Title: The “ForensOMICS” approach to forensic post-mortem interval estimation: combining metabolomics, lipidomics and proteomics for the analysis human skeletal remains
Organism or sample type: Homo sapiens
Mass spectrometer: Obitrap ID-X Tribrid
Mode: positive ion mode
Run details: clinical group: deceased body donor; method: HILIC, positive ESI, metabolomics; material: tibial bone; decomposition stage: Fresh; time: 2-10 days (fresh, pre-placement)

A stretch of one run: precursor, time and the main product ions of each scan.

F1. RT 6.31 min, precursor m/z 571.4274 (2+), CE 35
122.3205 / 12, 125.0278 / 12, 126.6653 / 14, 132.2046 / 12, 133.0853 / 100, 134.0891 / 16, 134.8140 / 15, 147.3458 / 23, 147.3549 / 30, 147.3657 / 28, 147.3759 / 19, 147.3848 / 15, 154.0058 / 12, 173.4612 / 45, 177.1114 / 36, 204.8941 / 17, 244.4579 / 18, 277.0977 / 17, 338.1547 / 14, 370.2769 / 17, 373.8410 / 16, 461.2191 / 17, 508.3095 / 19, 712.9277 / 20, 945.9664 / 19, 1003.3261 / 20

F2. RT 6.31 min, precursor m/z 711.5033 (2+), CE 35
129.6969 / 7, 133.0853 / 30, 141.7885 / 8, 149.7789 / 8, 149.7857 / 8, 159.7993 / 7, 166.7702 / 8, 168.7485 / 9, 171.6087 / 9, 173.4572 / 100, 173.4664 / 15, 177.1116 / 20, 221.1379 / 10, 251.1631 / 9, 265.1656 / 9, 325.8438 / 10, 341.7772 / 11, 587.1390 / 11, 674.9958 / 11

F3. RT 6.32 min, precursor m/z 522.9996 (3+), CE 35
133.0853 / 66, 143.1901 / 6, 149.2926 / 8, 153.5160 / 8, 173.4587 / 100, 177.1115 / 38, 199.1241 / 19, 221.1374 / 28, 243.1507 / 8, 346.1584 / 10, 448.8189 / 8, 531.9599 / 9, 579.9609 / 10, 699.4793 / 12, 750.8059 / 9, 1041.0883 / 10, 1169.2852 / 12

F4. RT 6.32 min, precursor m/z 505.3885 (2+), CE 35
101.9737 / 12, 133.0851 / 100, 147.3183 / 21, 147.3264 / 16, 147.3360 / 17, 147.3454 / 26, 147.3543 / 38, 147.3636 / 34, 147.3729 / 33, 154.1288 / 18, 166.9005 / 16, 173.4593 / 41, 174.3413 / 16, 177.1034 / 16, 177.1112 / 52, 179.5389 / 16, 185.3995 / 17, 186.0850 / 18, 192.1823 / 16, 221.1379 / 37, 252.9672 / 19, 259.8703 / 18, 263.1852 / 18, 303.4390 / 20, 362.2216 / 50, 395.6949 / 22, 591.3574 / 21, 860.6459 / 24

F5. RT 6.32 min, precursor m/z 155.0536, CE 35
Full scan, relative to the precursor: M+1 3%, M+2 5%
55.0539 / 26, 94.0869 / 21, 105.1016 / 20, 107.0544 / 21, 155.0534 / 100

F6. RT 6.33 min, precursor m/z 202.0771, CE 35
84.0152 / 4, 97.8620 / 3, 191.8448 / 4, 202.0771 / 100

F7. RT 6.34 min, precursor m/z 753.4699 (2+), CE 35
128.8799 / 6, 133.0852 / 44, 151.1772 / 7, 155.8028 / 7, 158.4673 / 7, 166.2863 / 8, 173.4593 / 100, 177.1116 / 19, 183.0157 / 8, 217.8534 / 7, 280.3396 / 8, 292.6120 / 9, 300.0492 / 9, 338.1392 / 10, 358.3806 / 8, 505.6567 / 10, 594.3324 / 11, 961.6016 / 12

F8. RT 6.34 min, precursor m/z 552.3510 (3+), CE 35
145.0421 / 9, 147.0793 / 9, 160.1568 / 10, 167.3712 / 10, 173.4575 / 100, 177.1116 / 35, 181.0175 / 12, 182.4191 / 10, 194.4097 / 11, 199.1247 / 16, 221.1376 / 41, 253.7291 / 12, 270.1698 / 11, 283.1750 / 12, 358.9532 / 12, 410.7118 / 14, 458.8666 / 11, 490.9499 / 14, 535.4538 / 26, 1099.8646 / 15, 1104.0535 / 13, 1490.1067 / 14

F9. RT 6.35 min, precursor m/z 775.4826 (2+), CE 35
131.0697 / 10, 131.9612 / 7, 133.0854 / 62, 165.9968 / 9, 171.1577 / 9, 173.4608 / 100, 177.1112 / 29, 199.1245 / 15, 221.1372 / 28, 244.5760 / 10, 304.1372 / 14, 377.3384 / 12, 392.0995 / 10, 452.8464 / 11, 472.4352 / 12, 608.8668 / 10, 670.8490 / 11, 699.4933 / 12, 767.4677 / 12, 769.1591 / 12, 864.1894 / 11

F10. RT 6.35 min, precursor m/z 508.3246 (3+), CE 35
133.0853 / 100, 147.3374 / 16, 147.3461 / 18, 147.3548 / 37, 147.3644 / 26, 147.3739 / 18, 147.3820 / 11, 173.4593 / 23, 177.1112 / 52, 190.1897 / 13, 219.5905 / 15, 221.1376 / 29, 239.8947 / 14, 241.3212 / 15, 265.1636 / 23, 491.4298 / 48, 552.5779 / 16, 838.5851 / 15

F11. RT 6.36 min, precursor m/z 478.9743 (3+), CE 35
124.0805 / 15, 129.1853 / 11, 131.8564 / 11, 132.5335 / 11, 133.0854 / 67, 139.7434 / 14, 161.7026 / 13, 172.1278 / 14, 173.4542 / 50, 173.4637 / 100, 177.1114 / 35, 177.6688 / 15, 199.1247 / 21, 207.5980 / 14, 221.1377 / 38, 246.2554 / 14, 418.8486 / 15, 448.2782 / 17, 936.2233 / 18, 963.9628 / 18, 1021.1077 / 17

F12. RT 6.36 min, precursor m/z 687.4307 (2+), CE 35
120.0781 / 7, 129.5959 / 7, 133.0853 / 100, 147.4939 / 8, 162.9389 / 9, 166.6172 / 9, 173.4554 / 53, 173.4650 / 46, 177.1114 / 34, 203.9345 / 9, 221.1370 / 19, 272.6346 / 11, 296.9832 / 11, 964.3248 / 12, 1109.2134 / 13, 1158.0880 / 10, 1205.4865 / 11

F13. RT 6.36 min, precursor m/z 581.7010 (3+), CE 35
155.0986 / 16, 173.4552 / 100, 173.4650 / 77, 177.1115 / 72, 188.8158 / 19, 221.1373 / 51, 293.8098 / 20, 299.3047 / 19, 473.4852 / 20, 537.5331 / 39, 601.7352 / 19, 655.3013 / 20, 804.9942 / 20, 1469.4366 / 25

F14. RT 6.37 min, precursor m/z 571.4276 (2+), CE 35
109.8319 / 13, 115.0936 / 13, 115.4765 / 13, 120.2147 / 12, 120.5470 / 14, 122.1016 / 13, 122.4607 / 13, 130.5470 / 13, 133.0852 / 100, 134.0889 / 22, 134.1119 / 14, 147.4197 / 14, 171.5212 / 15, 173.4601 / 89, 177.0125 / 16, 177.1116 / 57, 199.1241 / 30, 218.7351 / 19, 221.1370 / 30, 295.5397 / 20, 359.1794 / 22, 406.7488 / 22, 476.9937 / 24, 528.3182 / 26, 982.3826 / 20, 1010.7548 / 21

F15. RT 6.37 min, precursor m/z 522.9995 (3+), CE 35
131.3604 / 8, 133.0853 / 79, 134.5825 / 8, 135.3191 / 8, 139.1785 / 9, 140.8515 / 9, 142.7787 / 9, 163.8424 / 9, 171.8948 / 9, 173.4626 / 100, 177.1114 / 48, 199.1248 / 25, 221.1382 / 19, 336.8370 / 12, 415.9735 / 14, 416.7569 / 12, 420.2553 / 12, 428.8770 / 12, 756.1459 / 12, 796.5176 / 15, 816.1593 / 12, 975.1278 / 14, 1461.3184 / 13

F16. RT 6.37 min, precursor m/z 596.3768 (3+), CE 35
146.8710 / 10, 150.6035 / 9, 171.1804 / 9, 171.4020 / 13, 173.4568 / 100, 173.4657 / 29, 177.1113 / 50, 199.1248 / 19, 219.8347 / 11, 221.1374 / 28, 259.2249 / 12, 286.9366 / 14, 314.8754 / 12, 327.1989 / 16, 329.0166 / 15, 351.9709 / 12, 353.2157 / 18, 552.5350 / 13, 579.4807 / 53, 623.6295 / 12, 716.5349 / 14, 1078.1876 / 14, 1241.5098 / 14, 1409.6216 / 15, 1496.4233 / 13

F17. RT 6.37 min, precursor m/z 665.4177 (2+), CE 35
117.0906 / 12, 122.3756 / 7, 133.0853 / 100, 134.0889 / 8, 149.5912 / 9, 161.5364 / 8, 163.6736 / 8, 173.4552 / 41, 173.4647 / 45, 177.1112 / 43, 180.9150 / 9, 199.1248 / 14, 205.9782 / 10, 221.1375 / 34, 223.8671 / 9, 227.0083 / 10, 229.0058 / 9, 233.2515 / 8, 243.1500 / 13, 274.9624 / 9, 277.1316 / 9, 283.1746 / 10, 315.3832 / 10, 339.3191 / 11, 340.6809 / 10, 456.7310 / 11, 501.1440 / 11, 552.3445 / 10, 576.6376 / 9, 657.4037 / 20, 811.4716 / 11, 1004.6158 / 16, 1048.6434 / 12

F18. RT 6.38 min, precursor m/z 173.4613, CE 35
52.4852 / 25, 56.9897 / 27, 61.9145 / 28, 64.3652 / 30, 68.9864 / 28, 79.1202 / 37, 108.5873 / 32, 115.4797 / 27, 133.7834 / 34, 137.4435 / 27, 173.4603 / 100

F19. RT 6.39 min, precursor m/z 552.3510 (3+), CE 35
141.8548 / 14, 155.0980 / 36, 156.3479 / 16, 159.1006 / 18, 173.4554 / 100, 173.4648 / 89, 175.0959 / 23, 177.1113 / 92, 199.1247 / 41, 207.6382 / 20, 221.1374 / 72, 221.6397 / 20, 223.0325 / 17, 283.1746 / 21, 353.2143 / 21, 444.2959 / 21, 529.5079 / 25, 535.4568 / 58, 746.6619 / 21, 757.5781 / 22, 771.5796 / 24, 1108.6613 / 25, 1396.7812 / 22, 1620.9148 / 23

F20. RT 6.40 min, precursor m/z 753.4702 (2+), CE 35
133.0853 / 78, 139.4743 / 11, 140.1637 / 12, 145.9254 / 15, 148.3581 / 12, 150.6320 / 14, 155.4692 / 15, 169.3686 / 14, 173.4545 / 71, 173.4641 / 100, 177.1114 / 54, 207.6382 / 18, 216.1261 / 18, 220.2248 / 16, 221.1376 / 17, 243.1504 / 16, 244.1792 / 16, 262.7434 / 16, 271.0524 / 17, 271.7357 / 18, 286.6062 / 17, 373.5701 / 16, 460.7996 / 17, 495.1743 / 18, 508.7378 / 17, 521.9067 / 18, 783.3357 / 19, 931.4531 / 23, 1367.5911 / 20

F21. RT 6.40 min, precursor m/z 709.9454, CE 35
84.0526 / 7, 85.1200 / 6, 87.0442 / 25, 89.0599 / 100, 128.0691 / 7, 133.0863 / 58, 155.0989 / 12, 155.8582 / 6, 175.0971 / 8, 177.1126 / 32, 191.7927 / 7, 197.9187 / 8, 221.1390 / 19, 248.9470 / 6, 250.7641 / 8, 352.9075 / 8, 496.3267 / 7, 631.2228 / 7, 664.4571 / 9

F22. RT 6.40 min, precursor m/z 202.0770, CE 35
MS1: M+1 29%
60.0316 / 4, 102.0911 / 4, 161.8721 / 4, 202.0771 / 100

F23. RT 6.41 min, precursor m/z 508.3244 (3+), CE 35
133.0852 / 100, 139.9603 / 15, 146.0934 / 12, 147.3373 / 16, 147.3455 / 18, 147.3557 / 30, 147.3652 / 21, 147.3734 / 18, 147.4110 / 13, 173.4572 / 24, 173.4644 / 24, 177.1112 / 47, 186.0230 / 14, 221.1376 / 35, 239.1478 / 19, 241.2968 / 14, 242.2319 / 16, 243.1500 / 19, 248.5407 / 15, 283.1740 / 20, 297.2309 / 16, 310.8552 / 16, 332.1426 / 19, 415.0235 / 16, 419.8864 / 16, 478.0691 / 18, 491.4305 / 76, 1482.9232 / 18

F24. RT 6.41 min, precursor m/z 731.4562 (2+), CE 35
133.0852 / 100, 136.2175 / 12, 139.4134 / 12, 148.7472 / 13, 163.2273 / 12, 163.2357 / 13, 165.9768 / 15, 173.4550 / 94, 173.4648 / 94, 177.1111 / 36, 199.1244 / 38, 216.1313 / 17, 243.0184 / 13, 305.4696 / 19, 312.2194 / 14, 382.9713 / 16, 443.8065 / 16, 448.4871 / 15, 584.3721 / 16, 775.9651 / 19, 1054.8147 / 18

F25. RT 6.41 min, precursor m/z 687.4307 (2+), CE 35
126.6521 / 8, 127.6268 / 9, 130.4947 / 11, 133.0853 / 100, 139.4451 / 8, 144.6797 / 11, 153.0503 / 9, 173.4550 / 69, 173.4648 / 62, 173.8199 / 10, 177.1114 / 37, 199.1250 / 18, 202.3732 / 11, 221.1374 / 23, 274.7397 / 13, 283.1769 / 12, 397.2440 / 14, 471.2529 / 12, 480.7987 / 12, 503.3080 / 13, 532.0099 / 13, 706.7163 / 13, 948.1790 / 13, 956.5089 / 12, 961.5911 / 15, 1004.6204 / 15, 1099.0569 / 17

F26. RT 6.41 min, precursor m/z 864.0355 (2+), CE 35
151.2269 / 5, 156.4729 / 5, 173.4589 / 100, 180.5970 / 5, 200.1527 / 6, 202.1306 / 6, 203.0540 / 6, 227.1143 / 7, 254.2542 / 7, 268.0532 / 7, 270.0631 / 7, 363.6666 / 7, 393.6433 / 7, 1516.4351 / 8, 1533.0494 / 10

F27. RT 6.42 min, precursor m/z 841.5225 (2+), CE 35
144.3098 / 34, 145.0876 / 34, 147.3350 / 40, 147.3425 / 37, 147.3508 / 78, 147.3591 / 87, 147.3676 / 62, 147.3758 / 54, 147.3838 / 50, 152.0188 / 40, 157.6797 / 38, 173.4588 / 100, 177.1113 / 70, 178.5802 / 38, 229.0784 / 43, 241.3470 / 43, 344.8018 / 43, 451.5109 / 46, 461.2343 / 46, 594.5737 / 44, 612.0728 / 45, 657.8207 / 50, 793.4823 / 46, 885.0020 / 47, 1006.8826 / 60, 1049.2363 / 53, 1181.7391 / 57, 1512.9637 / 48

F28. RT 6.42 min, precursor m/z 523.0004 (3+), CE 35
132.3144 / 6, 133.0853 / 69, 135.5567 / 5, 136.0049 / 6, 139.0511 / 6, 144.1031 / 6, 145.0824 / 6, 165.6562 / 7, 168.0967 / 7, 173.4617 / 100, 177.1114 / 27, 182.5317 / 7, 198.5596 / 9, 221.1376 / 23, 228.6046 / 7, 237.9041 / 7, 271.0400 / 8, 283.1740 / 10, 284.7996 / 8, 293.6053 / 7, 308.1783 / 8, 334.2047 / 8, 334.2899 / 8, 354.4772 / 9, 499.8465 / 9, 541.8696 / 7, 660.0947 / 9, 938.6865 / 9, 1206.4561 / 9, 1306.8448 / 9

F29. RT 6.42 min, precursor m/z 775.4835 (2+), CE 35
133.0854 / 46, 135.0942 / 7, 144.0474 / 7, 147.7790 / 7, 155.0983 / 9, 172.8201 / 7, 173.4574 / 100, 173.4670 / 16, 177.1112 / 19, 206.7632 / 7, 221.1376 / 22, 229.6501 / 9, 258.6826 / 8, 283.1723 / 16, 336.1638 / 10, 384.8852 / 13, 495.6064 / 10, 812.9012 / 10, 860.8867 / 10, 1105.1140 / 10, 1118.4543 / 11, 1438.7943 / 11, 1516.5769 / 10

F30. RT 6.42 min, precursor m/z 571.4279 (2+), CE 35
114.2418 / 7, 117.0902 / 11, 120.9041 / 7, 122.2461 / 7, 133.0853 / 60, 140.7861 / 8, 153.4824 / 8, 166.8310 / 8, 173.4589 / 100, 177.1117 / 19, 194.1876 / 8, 218.1835 / 8, 221.1373 / 15, 236.2081 / 11, 241.0008 / 10, 258.5872 / 9, 548.3323 / 11, 774.5248 / 10

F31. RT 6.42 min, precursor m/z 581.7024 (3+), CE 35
147.2462 / 10, 173.4540 / 36, 173.4633 / 100, 177.1115 / 57, 189.5427 / 12, 197.4679 / 12, 197.9258 / 13, 199.1246 / 28, 221.1376 / 45, 282.2776 / 18, 295.5573 / 14, 309.1886 / 14, 344.5813 / 15, 363.9218 / 16, 397.2434 / 19, 481.3997 / 15, 504.5039 / 14, 524.4941 / 16, 537.5335 / 16

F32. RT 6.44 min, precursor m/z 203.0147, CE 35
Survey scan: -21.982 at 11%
84.0804 / 42, 87.9766 / 100, 99.0438 / 50, 101.9064 / 31, 105.0031 / 58, 130.9441 / 33, 178.2148 / 35, 184.1553 / 37

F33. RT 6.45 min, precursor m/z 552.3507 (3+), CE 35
146.0932 / 6, 155.0985 / 10, 166.4799 / 6, 167.7418 / 7, 173.4611 / 100, 177.1113 / 43, 177.1299 / 9, 199.1248 / 13, 221.1376 / 21, 227.5715 / 8, 265.1638 / 9, 306.5997 / 9, 311.7332 / 8, 330.4127 / 7, 361.5185 / 8, 413.9096 / 7, 506.8569 / 11, 526.6656 / 9, 535.4553 / 28, 598.4541 / 9, 657.2907 / 8, 658.8814 / 9, 1092.6382 / 10

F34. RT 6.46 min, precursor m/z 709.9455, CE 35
87.0442 / 35, 89.0599 / 100, 100.8696 / 8, 131.0703 / 8, 133.0863 / 62, 177.1127 / 16, 199.1249 / 15, 221.1388 / 10, 379.4045 / 8, 446.0170 / 10, 476.3318 / 10, 664.4581 / 10

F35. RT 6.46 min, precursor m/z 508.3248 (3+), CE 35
133.0853 / 100, 134.8367 / 10, 140.9628 / 10, 144.0837 / 10, 155.0982 / 16, 164.3696 / 11, 173.4543 / 44, 173.4639 / 68, 175.0965 / 11, 176.7296 / 11, 177.1113 / 56, 199.1247 / 14, 221.1373 / 31, 254.2883 / 12, 270.5808 / 13, 306.8960 / 13, 491.4278 / 45, 552.3578 / 14, 615.9155 / 14, 761.9645 / 15

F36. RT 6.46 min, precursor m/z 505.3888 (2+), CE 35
99.2086 / 4, 103.9489 / 5, 105.8435 / 4, 106.7845 / 4, 107.1044 / 4, 108.5909 / 5, 119.0687 / 6, 129.7331 / 5, 133.0851 / 36, 134.0886 / 7, 134.2889 / 5, 140.9861 / 5, 146.2820 / 6, 151.6338 / 6, 173.4603 / 100, 177.1116 / 15, 186.4700 / 7, 199.1241 / 7, 221.1375 / 16, 322.5945 / 8, 323.2197 / 7, 335.3856 / 8, 362.2217 / 9, 452.3018 / 9, 576.1621 / 9, 807.9600 / 8

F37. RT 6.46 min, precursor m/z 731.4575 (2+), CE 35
127.7013 / 7, 133.0854 / 100, 134.0889 / 13, 147.3167 / 9, 147.3429 / 18, 147.3512 / 17, 147.3608 / 19, 147.3700 / 15, 147.3790 / 13, 147.5896 / 9, 173.4591 / 26, 177.1113 / 31, 190.4449 / 9, 197.9473 / 10, 221.1373 / 23, 259.1234 / 9, 279.2319 / 11, 308.1815 / 13, 327.1998 / 16, 788.3267 / 11, 827.0704 / 13

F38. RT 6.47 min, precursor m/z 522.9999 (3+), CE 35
133.0853 / 100, 139.3584 / 10, 155.0985 / 18, 173.4633 / 37, 177.1114 / 46, 199.1245 / 42, 221.1377 / 39, 223.7081 / 12, 228.1342 / 14, 243.1497 / 20, 251.6634 / 13, 270.6977 / 12, 283.1740 / 18, 317.7048 / 12, 322.0945 / 14, 340.2183 / 12, 447.7652 / 15, 854.7478 / 14, 1111.0981 / 16

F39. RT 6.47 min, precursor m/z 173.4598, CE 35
52.8226 / 27, 54.5954 / 25, 57.7506 / 24, 74.9939 / 23, 79.7141 / 29, 95.3877 / 26, 107.0708 / 29, 111.7208 / 24, 121.2829 / 24, 128.6846 / 23, 173.4610 / 100

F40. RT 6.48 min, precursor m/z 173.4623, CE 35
73.0484 / 71, 102.9561 / 71, 110.1350 / 100, 117.9783 / 76, 122.0728 / 81, 142.1682 / 67
